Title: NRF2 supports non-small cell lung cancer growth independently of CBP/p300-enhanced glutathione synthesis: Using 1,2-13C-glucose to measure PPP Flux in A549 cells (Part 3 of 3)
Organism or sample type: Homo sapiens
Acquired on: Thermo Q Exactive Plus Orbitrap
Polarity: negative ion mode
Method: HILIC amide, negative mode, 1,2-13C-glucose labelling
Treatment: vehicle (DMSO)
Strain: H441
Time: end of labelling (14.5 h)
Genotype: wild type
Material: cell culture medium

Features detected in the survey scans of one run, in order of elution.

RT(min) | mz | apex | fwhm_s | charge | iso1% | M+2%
0.15 | 346.871 | 2.0e5 | 3 | - | - | -
0.15 | 348.869 | 1.7e5 | 2 | - | - | -
0.15 | 143.990 | 1.2e5 | 3 | - | - | -
0.15 | 169.873 | 9.4e4 | 9 | - | - | -
0.15 | 96.968 | 8.7e4 | 2 | - | - | -
0.15 | 248.848 | 3.6e5 | 2 | - | - | -
0.15 | 560.875 | 2.9e5 | 3 | - | - | -
0.15 | 370.916 | 1.8e5 | 3 | - | - | -
0.15 | 137.009 | 1.5e5 | 6 | - | - | -
0.15 | 178.841 | 8.0e4 | 4 | - | - | -
0.16 | 169.876 | 2.9e5 | 7 | - | - | -
0.16 | 171.873 | 1.3e5 | 14 | - | - | -
0.16 | 155.873 | 8.1e4 | 3 | - | - | -
0.16 | 62.243 | 2.8e5 | 2 | - | - | -
0.16 | 562.873 | 1.6e5 | 3 | - | - | -
0.16 | 62.003 | 1.4e5 | 4 | - | - | -
0.16 | 111.008 | 1.1e5 | 9 | - | - | -
0.16 | 148.969 | 1.1e5 | 6 | - | - | -
0.16 | 142.050 | 9.9e4 | 10 | - | - | -
0.16 | 297.243 | 7.8e4 | 4 | - | - | -
0.16 | 249.099 | 5.0e5 | 3 | - | - | -
0.16 | 157.086 | 1.8e5 | 5 | - | - | -
0.16 | 115.919 | 1.2e5 | 11 | - | - | -
0.16 | 137.034 | 1.1e5 | 7 | - | - | -
0.17 | 158.938 | 1.2e6 | 48 | - | - | -
0.17 | 100.932 | 2.8e5 | 22 | - | - | -
0.17 | 425.123 | 1.9e5 | 7 | - | - | -
0.17 | 257.939 | 1.4e5 | 5 | - | - | -
0.17 | 188.971 | 1.2e5 | 2 | - | - | -
0.17 | 156.944 | 1.1e5 | 6 | - | - | -
0.17 | 166.022 | 1.4e5 | 4 | - | - | -
0.17 | 113.034 | 1.4e5 | 9 | - | - | -
0.17 | 127.075 | 1.3e5 | 31 | - | - | -
0.17 | 273.891 | 1.1e5 | 6 | - | - | -
0.17 | 101.034 | 1.1e5 | 3 | - | - | -
0.17 | 100.039 | 1.0e5 | 8 | - | - | -
0.17 | 125.899 | 8.9e4 | 2 | - | - | -
0.17 | 369.097 | 8.9e4 | 11 | - | - | -
0.17 | 220.995 | 8.0e4 | 5 | - | - | -
0.18 | 73.028 | 1.0e6 | 2 | 1 | 5 | -
0.18 | 134.046 | 5.3e5 | 17 | - | - | -
0.18 | 85.028 | 2.4e5 | 16 | - | - | -
0.18 | 223.019 | 1.5e5 | 6 | - | - | -
0.19 | 116.971 | 1.1e5 | 2 | - | - | -
0.19 | 85.003 | 4.7e5 | 13 | - | - | -
0.19 | 135.019 | 3.1e5 | 9 | - | - | -
0.19 | 248.952 | 1.6e5 | 19 | - | - | -
0.19 | 354.086 | 1.4e5 | 5 | - | - | -
0.19 | 63.991 | 1.1e5 | 25 | - | - | -
0.19 | 180.041 | 8.3e4 | 13 | - | - | -
0.20 | 313.931 | 3.2e5 | 41 | - | - | -
0.20 | 248.846 | 5.0e5 | 4 | - | - | -
0.21 | 73.028 | 1.1e6 | 5 | 1 | 4 | -
0.21 | 87.044 | 8.8e5 | 23 | - | - | -
0.21 | 129.091 | 7.4e5 | 14 | - | - | -
0.21 | 72.008 | 3.9e5 | 11 | - | - | -
0.21 | 99.924 | 1.7e5 | 8 | - | - | -
0.21 | 113.060 | 1.6e5 | 10 | - | - | -
0.21 | 153.030 | 1.1e5 | 18 | - | - | -
0.21 | 102.063 | 9.3e4 | 2 | - | - | -
0.22 | 128.034 | 1.4e5 | 9 | - | - | -
0.22 | 178.842 | 9.6e4 | 6 | - | - | -
0.23 | 171.065 | 1.1e5 | 14 | - | - | -
0.23 | 101.059 | 1.0e6 | 6 | - | - | -
0.23 | 249.100 | 5.0e5 | 5 | - | - | -
0.23 | 111.044 | 1.1e5 | 7 | - | - | -
0.23 | 315.928 | 8.3e4 | 3 | - | - | -
0.24 | 155.107 | 1.4e5 | 23 | - | - | -
0.24 | 125.060 | 8.0e4 | 11 | - | - | -
0.24 | 268.094 | 8.0e4 | 10 | - | - | -
0.25 | 348.042 | 1.2e5 | 8 | - | - | -
0.25 | 116.922 | 8.6e4 | 3 | - | - | -
0.25 | 168.066 | 8.5e4 | 6 | - | - | -
0.25 | 314.930 | 1.6e5 | 38 | - | - | -
0.26 | 130.991 | 8.2e5 | 1 | - | - | -
0.26 | 248.948 | 1.0e5 | 3 | - | - | -
0.26 | 134.893 | 1.0e6 | 7 | - | - | -
0.26 | 248.998 | 1.3e5 | 26 | - | - | -
0.26 | 116.971 | 1.0e5 | 5 | - | - | -
0.27 | 116.933 | 1.6e5 | 4 | - | - | -
0.27 | 248.943 | 8.3e4 | 2 | - | - | -
0.27 | 101.059 | 1.0e6 | 3 | - | - | -
0.27 | 130.991 | 7.4e5 | 1 | - | - | -
0.27 | 146.907 | 1.2e5 | 3 | - | - | -
0.27 | 248.846 | 5.0e5 | 4 | - | - | -
0.27 | 160.934 | 2.2e5 | 12 | - | - | -
0.28 | 169.876 | 2.4e5 | 2 | - | - | -
0.28 | 105.044 | 1.8e5 | 3 | - | - | -
0.29 | 99.924 | 1.6e5 | 4 | - | - | -
0.29 | 130.094 | 8.5e4 | 11 | - | - | -
0.29 | 115.075 | 9.5e5 | 14 | - | - | -
0.29 | 154.946 | 1.9e5 | 24 | - | - | -
0.29 | 116.971 | 1.4e5 | 4 | - | - | -
0.30 | 134.893 | 1.1e6 | 3 | - | - | -
0.30 | 101.059 | 8.8e5 | 21 | - | - | -
0.31 | 302.055 | 1.6e5 | 20 | - | - | -
0.31 | 398.123 | 1.1e5 | 11 | - | - | -
0.31 | 135.970 | 1.1e6 | 11 | - | - | -
0.31 | 249.100 | 5.1e5 | 4 | - | - | -
0.31 | 328.070 | 1.3e5 | 24 | - | - | -
0.31 | 248.946 | 1.0e5 | 2 | - | - | -
0.32 | 115.039 | 4.6e5 | 49 | - | - | -
0.32 | 169.876 | 2.2e5 | 4 | - | - | -
0.32 | 141.091 | 1.3e5 | 16 | - | - | -
0.33 | 140.985 | 3.9e5 | 12 | - | - | -
0.34 | 116.933 | 1.7e5 | 6 | - | - | -
0.34 | 142.974 | 1.4e5 | 30 | - | - | -
0.34 | 237.951 | 9.6e4 | 19 | - | - | -
0.34 | 227.165 | 9.1e4 | 9 | - | - | -
0.34 | 99.924 | 1.5e5 | 1 | - | - | -
0.35 | 180.839 | 9.2e4 | 2 | - | - | -
0.35 | 73.028 | 8.3e5 | 4 | - | - | -
0.35 | 248.846 | 5.0e5 | 4 | - | - | -
0.37 | 135.970 | 1.1e6 | 4 | - | - | -
0.37 | 298.060 | 9.9e4 | 17 | - | - | -
0.37 | 169.876 | 2.0e5 | 2 | - | - | -
0.37 | 305.010 | 8.0e4 | 8 | - | - | -
0.38 | 249.100 | 5.2e5 | 4 | - | - | -
0.38 | 606.851 | 9.1e4 | 4 | - | - | -
0.39 | 115.919 | 1.4e5 | 17 | - | - | -
0.39 | 82.040 | 1.2e5 | 13 | - | - | -
0.39 | 116.923 | 8.2e4 | 3 | - | - | -
0.39 | 208.072 | 7.7e4 | 12 | - | - | -
0.39 | 134.893 | 1.1e6 | 6 | - | - | -
0.39 | 73.028 | 7.2e5 | 3 | - | - | -
0.40 | 99.924 | 1.7e5 | 7 | - | - | -
0.40 | 248.948 | 7.9e4 | 3 | - | - | -
0.40 | 115.075 | 8.2e5 | 8 | - | - | -
0.40 | 169.122 | 1.4e5 | 35 | - | - | -
0.41 | 248.956 | 3.2e5 | 41 | - | - | -
0.41 | 99.044 | 7.9e4 | 14 | - | - | -
0.41 | 248.846 | 5.0e5 | 5 | - | - | -
0.41 | 159.938 | 2.3e5 | 49 | - | - | -
0.41 | 116.933 | 1.5e5 | 4 | - | - | -
0.41 | 116.923 | 8.6e4 | 4 | - | - | -
0.42 | 233.924 | 8.3e4 | 10 | - | - | -
0.42 | 146.907 | 1.2e5 | 3 | - | - | -
0.43 | 134.894 | 8.7e5 | 1 | - | - | -
0.43 | 278.000 | 2.1e5 | 41 | - | - | -
0.43 | 136.990 | 1.7e5 | 4 | - | - | -
0.44 | 169.876 | 2.1e5 | 2 | - | - | -
0.44 | 116.933 | 1.6e5 | 3 | - | - | -
0.45 | 115.002 | 2.1e5 | 2 | - | - | -
0.45 | 134.046 | 4.4e5 | 11 | - | - | -
0.45 | 60.019 | 1.5e5 | 2 | - | - | -
0.46 | 135.970 | 1.0e6 | 2 | - | - | -
0.46 | 130.991 | 7.7e5 | 7 | - | - | -
0.46 | 249.100 | 5.2e5 | 4 | - | - | -
0.46 | 169.876 | 2.2e5 | 3 | - | - | -
0.46 | 60.031 | 1.4e5 | 5 | - | - | -
0.46 | 249.002 | 9.2e4 | 6 | - | - | -
0.46 | 82.028 | 1.4e5 | 28 | - | - | -
0.47 | 69.008 | 9.5e5 | 15 | - | - | -
0.47 | 85.003 | 2.1e5 | 19 | - | - | -
0.47 | 248.948 | 9.8e4 | 3 | - | - | -
0.48 | 288.909 | 9.6e4 | 16 | - | - | -
0.48 | 331.033 | 7.9e4 | 2 | - | - | -
0.49 | 172.957 | 1.1e6 | 48 | - | - | -
0.49 | 129.091 | 7.4e5 | 22 | - | - | -
0.49 | 248.846 | 5.1e5 | 5 | - | - | -
0.49 | 196.994 | 3.3e5 | 45 | - | - | -
0.49 | 146.907 | 1.2e5 | 3 | - | - | -
0.49 | 116.923 | 8.7e4 | 1 | - | - | -
0.50 | 116.933 | 1.7e5 | 3 | - | - | -
0.50 | 60.001 | 1.5e5 | 3 | - | - | -
0.50 | 174.954 | 8.4e4 | 16 | - | - | -
0.50 | 143.107 | 5.8e5 | 51 | - | - | -
0.50 | 136.990 | 1.9e5 | 4 | - | - | -
0.50 | 99.924 | 1.7e5 | 2 | - | - | -
0.50 | 61.989 | 1.1e5 | 3 | - | - | -
0.51 | 129.055 | 3.2e5 | 25 | - | - | -
0.51 | 196.909 | 7.9e4 | 18 | - | - | -
0.51 | 248.942 | 7.8e4 | 6 | - | - | -
0.51 | 127.000 | 1.0e6 | 31 | - | - | -
0.51 | 169.876 | 2.2e5 | 2 | - | - | -
0.51 | 248.994 | 1.7e5 | 41 | - | - | -
0.51 | 116.971 | 1.3e5 | 5 | - | - | -
0.51 | 310.902 | 9.7e4 | 32 | - | - | -
0.52 | 60.019 | 2.2e5 | 2 | - | - | -
0.52 | 116.079 | 8.5e4 | 5 | - | - | -
0.52 | 232.979 | 1.7e5 | 34 | - | - | -
0.52 | 60.031 | 1.5e5 | 5 | - | - | -
0.52 | 118.931 | 1.3e5 | 2 | - | - | -
0.52 | 120.037 | 1.1e5 | 34 | - | - | -
0.52 | 116.968 | 1.0e5 | 5 | - | - | -
0.53 | 134.893 | 1.0e6 | 2 | - | - | -
0.53 | 130.991 | 8.1e5 | 18 | - | - | -
0.53 | 249.100 | 5.3e5 | 4 | - | - | -
0.53 | 118.926 | 4.2e5 | 34 | - | - | -
0.53 | 97.039 | 1.6e5 | 38 | - | - | -
0.53 | 201.905 | 1.0e5 | 10 | - | - | -
0.53 | 221.030 | 8.1e4 | 9 | - | - | -
0.53 | 235.953 | 9.7e5 | 43 | - | - | -
0.53 | 115.075 | 7.8e5 | 6 | - | - | -
0.53 | 166.022 | 1.4e5 | 37 | - | - | -
0.54 | 286.911 | 1.8e5 | 41 | - | - | -
0.54 | 112.954 | 1.3e5 | 23 | - | - | -
0.54 | 158.988 | 9.5e4 | 7 | - | - | -
0.55 | 134.893 | 9.8e5 | 5 | - | - | -
0.55 | 187.046 | 9.2e4 | 18 | - | - | -
